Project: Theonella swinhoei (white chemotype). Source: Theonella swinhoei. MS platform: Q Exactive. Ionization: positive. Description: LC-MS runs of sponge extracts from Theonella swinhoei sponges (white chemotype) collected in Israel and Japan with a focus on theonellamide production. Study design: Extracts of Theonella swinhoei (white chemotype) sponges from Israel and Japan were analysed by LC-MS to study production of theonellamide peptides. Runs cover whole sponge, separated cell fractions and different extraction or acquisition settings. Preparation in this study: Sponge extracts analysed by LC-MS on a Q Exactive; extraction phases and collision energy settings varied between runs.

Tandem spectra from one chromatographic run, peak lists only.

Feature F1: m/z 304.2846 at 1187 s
56.0504 (5), 57.0707 (15), 58.0660 (6), 69.0343 (4), 69.0706 (14), 71.0863 (15), 74.0608 (11), 85.1018 (6), 95.0861 (3), 96.0813 (11), 101.0602 (6), 111.0445 (18), 111.1172 (24), 113.0601 (100), 114.0634 (7), 118.0866 (3), 122.0815 (18), 129.0549 (8), 129.0912 (7), 157.0860 (23), 256.2633 (13), 304.2840 (17)

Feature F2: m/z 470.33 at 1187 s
105.0339 (12), 113.0601 (30), 133.0860 (13), 169.1012 (2), 171.1379 (100), 172.1412 (12), 173.0596 (8), 175.0754 (4), 177.1124 (2), 179.1065 (2), 227.2002 (3)

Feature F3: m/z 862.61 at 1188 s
179.1067 (27), 195.0806 (20), 197.1172 (24), 211.1484 (19), 217.0859 (22), 219.1013 (34), 239.1276 (33), 241.1423 (28), 255.1387 (20), 285.1113 (21), 536.4161 (26), 580.4427 (41), 624.4687 (56), 625.4713 (23), 668.4946 (64), 669.4983 (26), 712.5211 (50), 713.5239 (20), 756.5473 (31), 844.5995 (38), 845.6026 (19), 862.6104 (100)

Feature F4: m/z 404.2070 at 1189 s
57.0344 (2), 69.0343 (17), 81.0341 (2), 83.0498 (4), 85.0290 (4), 87.0446 (2), 89.0603 (3), 93.0704 (7), 105.0703 (100), 106.0736 (9), 111.0444 (6), 113.0600 (6), 119.0494 (3), 121.0651 (53), 122.0684 (5), 129.0548 (8), 147.0651 (5)

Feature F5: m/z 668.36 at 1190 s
149.0597 (15), 151.1118 (20), 153.0910 (15), 167.0703 (28), 169.1011 (32), 173.0598 (100), 175.0756 (40), 177.1124 (26), 179.1066 (24), 195.0806 (17), 197.0964 (16), 197.1173 (26), 211.1482 (31), 215.1068 (16), 237.1281 (15), 239.1277 (24), 241.1426 (24), 255.1380 (50), 285.1118 (18), 301.1436 (41), 345.1694 (22), 359.0288 (14)

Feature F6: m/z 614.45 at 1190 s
133.0861 (34), 149.0599 (5), 151.0755 (4), 151.1118 (5), 153.0912 (4), 167.0706 (10), 169.1010 (7), 173.0598 (22), 175.0756 (11), 177.1123 (8), 179.1068 (6), 185.0963 (4), 195.0807 (6), 197.0963 (5), 197.1173 (6), 227.2006 (100), 228.2039 (33), 239.1279 (7), 241.0862 (4), 241.1439 (5), 243.1010 (4), 285.1115 (6)

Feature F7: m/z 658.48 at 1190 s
149.0598 (5), 151.1118 (6), 153.0910 (4), 167.0707 (10), 169.1010 (7), 173.0599 (24), 175.0757 (11), 177.1125 (8), 179.1067 (8), 185.0964 (5), 195.0808 (5), 197.0966 (5), 197.1175 (8), 217.0860 (4), 227.2007 (100), 228.2040 (44), 229.2067 (5), 239.1279 (8), 241.1437 (6), 243.1014 (4), 285.1115 (6), 658.4733 (5)

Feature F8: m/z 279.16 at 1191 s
90.9482 (4), 95.0861 (3), 105.0339 (3), 113.0601 (3), 116.9637 (2), 118.9429 (16), 131.9872 (2), 136.9533 (14), 148.9899 (2), 149.0234 (87), 150.0267 (8), 158.9740 (8), 160.9895 (43), 161.9920 (2), 176.9847 (12), 177.0048 (4), 179.0002 (100), 180.0025 (6), 197.0108 (3), 219.0478 (3), 230.8681 (3), 259.1118 (3)

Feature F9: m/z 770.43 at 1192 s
113.0601 (100), 114.0632 (7), 121.1014 (3), 133.0861 (24), 149.0599 (3), 149.0961 (2), 151.0756 (3), 151.1117 (3), 153.0910 (4), 167.0708 (6), 169.1010 (5), 173.0598 (15), 175.0756 (6), 177.1121 (4), 179.1066 (4), 195.0806 (3), 197.0963 (3), 197.1172 (3), 213.0911 (5), 239.1279 (4), 241.1418 (3), 269.1531 (3)

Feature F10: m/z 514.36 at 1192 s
113.0601 (81), 114.0634 (6), 121.0651 (2), 133.0861 (20), 149.0235 (3), 149.0598 (3), 151.1118 (3), 157.1223 (7), 167.0706 (4), 169.1013 (4), 171.1380 (100), 172.1413 (12), 173.0595 (14), 175.0755 (7), 177.1122 (5), 179.1066 (4), 197.0964 (2), 197.1173 (3), 211.1480 (3), 217.0862 (3), 239.1280 (5), 241.1427 (3)

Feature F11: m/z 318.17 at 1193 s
71.0863 (2), 81.0705 (2), 83.0862 (2), 88.0763 (3), 95.0860 (3), 105.0338 (5), 106.0866 (7), 113.0600 (3), 123.1171 (2), 173.0597 (100), 174.0630 (13), 189.1273 (2), 209.1326 (2), 211.1480 (14), 212.1514 (3), 255.1378 (4), 301.1432 (4), 316.3206 (31)

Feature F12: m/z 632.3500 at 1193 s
133.0861 (100), 149.0599 (18), 151.0755 (17), 151.1117 (18), 153.0911 (15), 167.0708 (30), 169.1012 (28), 173.0599 (74), 175.0756 (41), 177.1122 (28), 179.1066 (25), 195.0804 (20), 197.0962 (18), 197.1171 (24), 199.1693 (29), 211.1484 (18), 227.2006 (60), 228.2040 (50), 229.2068 (20), 239.1273 (33), 241.1434 (19), 285.1118 (23)

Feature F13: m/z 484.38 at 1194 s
101.0602 (3), 105.0339 (26), 113.0600 (71), 114.0632 (5), 117.0914 (4), 121.0648 (3), 133.0860 (54), 134.0894 (4), 151.1117 (3), 167.0702 (4), 169.1013 (3), 171.1380 (6), 173.0591 (11), 175.0753 (9), 177.1122 (10), 179.1064 (3), 197.1170 (3), 227.2005 (100), 228.2038 (20), 316.2837 (3), 360.3102 (3), 425.8279 (3)

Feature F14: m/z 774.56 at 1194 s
167.0706 (25), 169.1010 (18), 173.0598 (61), 175.0756 (30), 177.1121 (24), 179.1066 (19), 197.1170 (16), 239.1274 (23), 241.1426 (18), 430.3528 (17), 474.3789 (17), 492.3896 (26), 518.4055 (15), 536.4155 (34), 580.4421 (40), 581.4451 (16), 624.4684 (37), 668.4942 (29), 712.5201 (25), 756.5469 (52), 757.5501 (27), 774.5572 (100)

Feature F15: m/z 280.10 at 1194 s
69.0706 (3), 81.0705 (3), 83.0861 (3), 90.9482 (4), 95.0860 (3), 97.1016 (3), 105.0338 (3), 113.0600 (3), 118.9428 (18), 136.9532 (17), 149.0232 (71), 150.0266 (7), 158.9738 (6), 160.9894 (44), 161.9918 (3), 176.9847 (10), 177.0048 (4), 179.0000 (100), 180.0023 (7), 197.0106 (3), 219.0476 (3), 230.8681 (3)

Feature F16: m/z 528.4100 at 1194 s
113.0601 (72), 114.0633 (5), 119.0858 (2), 133.0860 (28), 151.1116 (3), 167.0706 (6), 169.1010 (4), 171.1380 (4), 173.0597 (11), 175.0754 (8), 177.1122 (6), 179.1063 (3), 195.0804 (2), 197.0964 (2), 197.1173 (3), 227.2005 (100), 228.2038 (21), 229.2060 (2), 239.1276 (3), 241.0861 (2), 241.1439 (2), 285.1113 (3)

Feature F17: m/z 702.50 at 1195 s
149.0600 (9), 151.0756 (8), 151.1118 (9), 153.0911 (9), 167.0708 (20), 169.1011 (14), 173.0600 (43), 175.0757 (20), 177.1123 (15), 179.1067 (12), 195.0808 (10), 197.0964 (9), 197.1174 (11), 211.1484 (8), 217.0859 (8), 219.1014 (8), 227.2007 (100), 228.2040 (36), 239.1278 (14), 241.1421 (10), 285.1118 (12), 702.5000 (13)

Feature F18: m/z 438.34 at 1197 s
98.9845 (3), 105.0339 (10), 113.0600 (34), 114.0635 (3), 117.0913 (3), 125.0000 (3), 133.0860 (53), 149.0233 (6), 169.1009 (3), 171.1377 (3), 173.0596 (6), 177.1120 (10), 185.1900 (3), 199.1691 (7), 227.2003 (100), 228.2038 (17), 239.1479 (3), 275.1069 (3), 283.1748 (2), 316.2845 (4), 360.3115 (3), 404.3347 (3)

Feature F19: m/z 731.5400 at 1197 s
167.0702 (40), 169.1010 (32), 173.0598 (100), 175.0756 (46), 177.1122 (38), 179.1065 (26), 195.0804 (25), 197.1170 (25), 239.1273 (40), 241.1422 (25), 285.1115 (26), 430.3526 (29), 448.3631 (33), 474.3786 (28), 492.3894 (54), 536.4163 (53), 580.4421 (48), 624.4685 (37), 668.4942 (36), 712.5205 (87), 713.5239 (45), 731.5344 (71)

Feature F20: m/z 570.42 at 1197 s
133.0861 (23), 149.0598 (3), 151.0754 (2), 151.1118 (2), 167.0706 (6), 169.1010 (4), 173.0598 (11), 175.0755 (6), 177.1122 (6), 179.1065 (3), 185.0962 (2), 195.0805 (2), 197.0963 (3), 197.1173 (3), 199.1693 (4), 217.0862 (2), 227.2006 (100), 228.2038 (16), 239.1278 (3), 241.1436 (2), 243.1013 (2), 285.1115 (3)

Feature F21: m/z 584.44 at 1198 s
133.0861 (46), 149.0598 (7), 151.1117 (7), 153.0910 (6), 167.0706 (15), 169.1010 (11), 171.1381 (15), 173.0598 (34), 175.0755 (20), 177.1123 (12), 179.1066 (9), 185.0963 (7), 195.0807 (7), 197.0964 (8), 197.1174 (9), 199.1693 (39), 217.0859 (10), 227.2005 (100), 228.2039 (16), 239.1280 (9), 241.1439 (8), 285.1112 (9)

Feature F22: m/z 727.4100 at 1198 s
151.0757 (17), 151.1119 (20), 153.0912 (19), 167.0709 (38), 169.1012 (29), 173.0600 (100), 175.0758 (45), 177.1124 (33), 179.1067 (27), 185.0963 (18), 195.0809 (22), 197.0965 (20), 197.1174 (27), 211.1484 (17), 213.0914 (27), 217.0861 (18), 219.1014 (17), 223.1487 (17), 239.1280 (38), 241.1424 (28), 269.1535 (24), 285.1118 (25)

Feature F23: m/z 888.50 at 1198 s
133.0861 (100), 149.0599 (15), 149.0962 (13), 151.0756 (11), 151.1117 (14), 153.0910 (15), 167.0703 (26), 169.1011 (25), 173.0598 (65), 175.0756 (33), 177.1123 (23), 179.1067 (20), 195.0808 (14), 197.0965 (11), 197.1174 (18), 211.1483 (25), 217.0858 (19), 219.1010 (13), 237.1286 (12), 239.1281 (25), 241.1421 (20), 255.1384 (14)

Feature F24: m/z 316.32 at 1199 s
105.0338 (4), 106.0867 (4), 173.0597 (100), 211.1481 (14), 255.1377 (3), 301.1431 (5), 316.3206 (23)

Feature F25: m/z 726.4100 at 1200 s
151.0757 (17), 151.1118 (18), 153.0911 (19), 167.0704 (38), 169.1012 (33), 173.0600 (100), 175.0758 (42), 177.1124 (30), 179.1068 (25), 185.0963 (17), 195.0809 (23), 197.0965 (22), 197.1174 (26), 211.1485 (17), 213.0913 (32), 217.0861 (18), 219.1015 (16), 223.1485 (20), 239.1281 (37), 241.1419 (25), 269.1535 (30), 285.1117 (27)

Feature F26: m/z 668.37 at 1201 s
105.0339 (29), 106.0523 (2), 113.0600 (100), 114.0633 (7), 121.1013 (2), 133.0860 (20), 149.0596 (3), 151.1116 (3), 153.0909 (3), 167.0702 (5), 169.1010 (5), 173.0597 (17), 175.0755 (8), 177.1122 (3), 179.1066 (4), 197.0963 (2), 197.1172 (4), 211.1481 (6), 239.1263 (4), 241.1435 (3), 255.1380 (5), 301.1443 (2)

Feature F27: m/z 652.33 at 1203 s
149.0598 (18), 151.0755 (17), 151.1118 (24), 167.0703 (35), 169.1009 (34), 173.0598 (100), 175.0755 (50), 177.1122 (32), 179.1066 (29), 195.0805 (38), 197.0962 (29), 197.1172 (33), 213.0911 (18), 215.1067 (17), 217.0859 (21), 219.1012 (17), 223.0757 (21), 239.1275 (36), 241.1435 (28), 243.1013 (17), 285.1117 (35), 287.1270 (22)

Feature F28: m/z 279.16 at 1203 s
69.0706 (3), 81.0704 (3), 83.0861 (3), 90.9482 (4), 95.0860 (4), 97.1016 (3), 105.0339 (3), 109.1015 (3), 113.0600 (3), 118.9428 (14), 136.9532 (17), 148.9898 (3), 149.0232 (100), 150.0265 (9), 158.9739 (9), 160.9894 (48), 176.9845 (15), 177.0045 (5), 179.0000 (97), 180.0024 (6), 219.0477 (3), 230.8681 (3)

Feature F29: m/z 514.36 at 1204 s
113.0601 (97), 114.0634 (7), 121.0651 (2), 133.0861 (20), 149.0235 (3), 151.1117 (3), 167.0708 (4), 169.1012 (5), 171.1380 (100), 172.1413 (13), 173.0594 (11), 175.0754 (6), 177.1131 (4), 179.1066 (4), 197.0964 (2), 197.1173 (4), 211.1483 (4), 217.0859 (3), 219.1379 (3), 239.1272 (5), 241.1439 (3), 281.1746 (3)

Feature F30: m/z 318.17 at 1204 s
69.0706 (3), 71.0863 (4), 81.0705 (4), 83.0861 (3), 85.1017 (3), 88.0763 (5), 89.0602 (3), 95.0861 (4), 97.1017 (3), 105.0338 (5), 106.0866 (13), 109.1016 (4), 113.0600 (3), 123.1171 (4), 173.0597 (100), 174.0630 (12), 189.1275 (3), 211.1481 (13), 255.1382 (3), 257.2476 (3), 301.1431 (4), 316.3206 (62)
